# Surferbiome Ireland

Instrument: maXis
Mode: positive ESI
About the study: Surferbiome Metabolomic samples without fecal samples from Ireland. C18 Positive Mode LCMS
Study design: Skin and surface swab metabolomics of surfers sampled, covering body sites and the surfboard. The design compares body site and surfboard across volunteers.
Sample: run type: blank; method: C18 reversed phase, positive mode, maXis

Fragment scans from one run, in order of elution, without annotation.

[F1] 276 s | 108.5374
#mass/charge	RA %
98.5102	100
98.5304	12

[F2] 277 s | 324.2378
#mass/charge	RA %
307.2107	100
307.2324	73
300.9060	49
171.0179	44
137.0065	43
309.2176	41
220.9457	37
174.1568	37
226.1079	37
252.9048	35
265.1120	35
281.8991	35
192.9433	33
211.0888	33
218.8969	32
283.1019	31
241.1397	29
263.1252	29
322.2077	27
178.0954	26
263.0381	26
236.1161	25

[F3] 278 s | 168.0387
#mass/charge	RA %
143.9955	100
145.0580	96
111.0937	75
149.0231	73
82.0249	69
93.0775	67
84.9634	66
122.9713	63
109.0644	60
151.0110	52
168.0352	47
151.0915	38
96.8564	12
144.9790	11

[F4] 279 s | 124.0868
#mass/charge	RA %
124.0855	100
107.0764	47

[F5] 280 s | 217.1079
#mass/charge	RA %
217.1070	100
147.9910	40
157.0239	37
135.9335	37
159.0606	37
115.0377	35
80.9482	33
199.1694	28
192.8714	5
207.7603	5

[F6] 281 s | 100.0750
#mass/charge	RA %
100.0750	100
100.1192	33
100.0475	28
99.5293	24
100.3819	10

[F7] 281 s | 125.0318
#mass/charge	RA %
125.0335	100
110.0400	5

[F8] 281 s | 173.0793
#mass/charge	RA %
173.0791	100
114.0906	49
130.0582	38
132.1042	37
137.0970	32
150.0195	27
118.8900	26

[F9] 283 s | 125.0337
#mass/charge	RA %
108.0432	100
123.0196	78
84.0463	64
112.0384	48
125.0348	45

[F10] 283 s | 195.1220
#mass/charge	RA %
153.1005	100
136.0706	87
135.0449	84
151.0950	79
151.1220	78
97.9924	65
195.1197	65
136.1003	62
134.8902	50
190.9903	29

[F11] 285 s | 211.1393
#mass/charge	RA %
195.1251	100
211.1358	69
86.0998	45
154.0737	42
152.0627	41
149.0580	39
131.1010	35
180.1412	32
117.0871	30
171.0775	30
187.9996	29
153.1301	22
200.1356	4

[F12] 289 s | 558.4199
#mass/charge	RA %
558.4198	100
175.0394	51
232.0560	47
404.8927	47
317.1326	44
487.1382	44
541.3909	44
544.4048	44
157.1212	42
303.2000	42
556.8307	40
490.9891	40
349.2498	39
248.8214	38
471.9034	38
435.0660	37
117.0942	36
176.8958	36
397.2177	36
289.9695	34
226.9487	33
177.0201	32

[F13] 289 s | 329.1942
#mass/charge	RA %
171.0145	100
121.0194	80
206.9819	68
137.0135	65
247.9817	62
307.1927	52
169.0789	47
294.2094	47
311.1747	46
82.9439	42
270.8685	39
327.3089	38
327.2190	35
135.0567	33
121.0697	32
203.0513	32
175.0341	28
219.0587	24
153.0098	23
104.9560	16
164.0787	13
283.6942	12

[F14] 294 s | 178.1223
#mass/charge	RA %
178.1199	100
119.0440	40
155.9846	36
115.9971	33
136.0726	31
169.1281	23

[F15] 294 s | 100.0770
#mass/charge	RA %
100.0753	100

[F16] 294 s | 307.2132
#mass/charge	RA %
239.1137	100
307.2108	80
223.1190	55
266.0189	52
250.2185	50
153.0014	48
171.0022	47
137.0111	47
134.0420	41
121.0134	40
193.1504	39
290.2131	39
247.0903	36
224.1200	34
132.9923	34
251.0966	31
254.8717	31
267.9027	30
172.0123	28
251.2604	28
185.0946	27
221.0727	26

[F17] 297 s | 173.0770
#mass/charge	RA %
173.0792	100
155.1053	49
138.0554	47
157.0588	46
150.0172	33
97.9865	26

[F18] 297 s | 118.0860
#mass/charge	RA %
118.0877	100
79.0193	39

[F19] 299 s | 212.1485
#mass/charge	RA %
195.1267	100
206.0278	54
178.1167	44
195.0004	42
196.1373	36
153.0147	18
183.1876	15

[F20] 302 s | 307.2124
#mass/charge	RA %
307.2107	100
137.0118	86
265.0597	67
124.0890	64
140.0265	61
155.0992	61
175.0337	60
157.0212	58
172.0146	58
107.9667	56
95.0163	55
223.1195	54
169.0837	52
171.0146	52
305.2380	50
163.0995	49
122.0118	48
231.2084	48
117.0697	47
289.2821	45
184.9807	44
152.9971	44

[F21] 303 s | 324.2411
#mass/charge	RA %
307.2072	100
309.2868	69
224.1002	67
86.0960	55
224.1210	50
218.1001	48
231.1629	45
239.1000	44
221.1048	41
223.1163	39
308.2180	38
129.0558	37
149.0203	37
288.8832	37
175.1363	35
226.0536	34
276.9839	34
181.0839	22
277.0666	11

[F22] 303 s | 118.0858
#mass/charge	RA %
118.0885	100
97.0324	35

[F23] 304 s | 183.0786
#mass/charge	RA %
159.9663	100
112.0846	55
141.9583	54
105.0313	53
123.0437	47
183.0816	47
118.0417	47
125.0296	45
161.1030	41
124.0358	40
163.8925	39
106.0358	33
142.0686	29
162.0046	23
100.1151	10
167.2174	4

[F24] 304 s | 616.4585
#mass/charge	RA %
599.4420	100
117.0900	97
198.9308	69
616.4626	62
249.0060	54
308.9341	54
585.2191	53
175.0312	52
233.1722	48
175.1338	47
326.9847	42
104.0110	41
535.0046	41
600.4263	41
231.1420	40
292.9758	40
312.9827	40
407.2955	39
140.0618	38
532.2190	38
148.0877	36
601.4395	36

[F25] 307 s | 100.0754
#mass/charge	RA %
100.0752	100
79.0158	46
87.7437	10

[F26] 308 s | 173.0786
#mass/charge	RA %
173.0794	100
131.9308	60
88.0121	55
114.0930	48
168.0210	48
131.9993	32

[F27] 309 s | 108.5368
#mass/charge	RA %
95.0340	100
97.0248	94
86.0243	28

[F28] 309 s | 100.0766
#mass/charge	RA %
100.0769	100
88.0178	23
97.0268	23
79.0176	11

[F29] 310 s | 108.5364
#mass/charge	RA %
98.0161	100
106.0340	77

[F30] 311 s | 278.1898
#mass/charge	RA %
230.1219	100
133.0497	91
233.1367	84
126.0499	77
91.0516	73
200.0372	71
105.0660	67
219.0851	63
135.8803	56
165.0579	55
133.9224	53
115.0121	45
191.0840	44
178.9719	17
176.1166	8
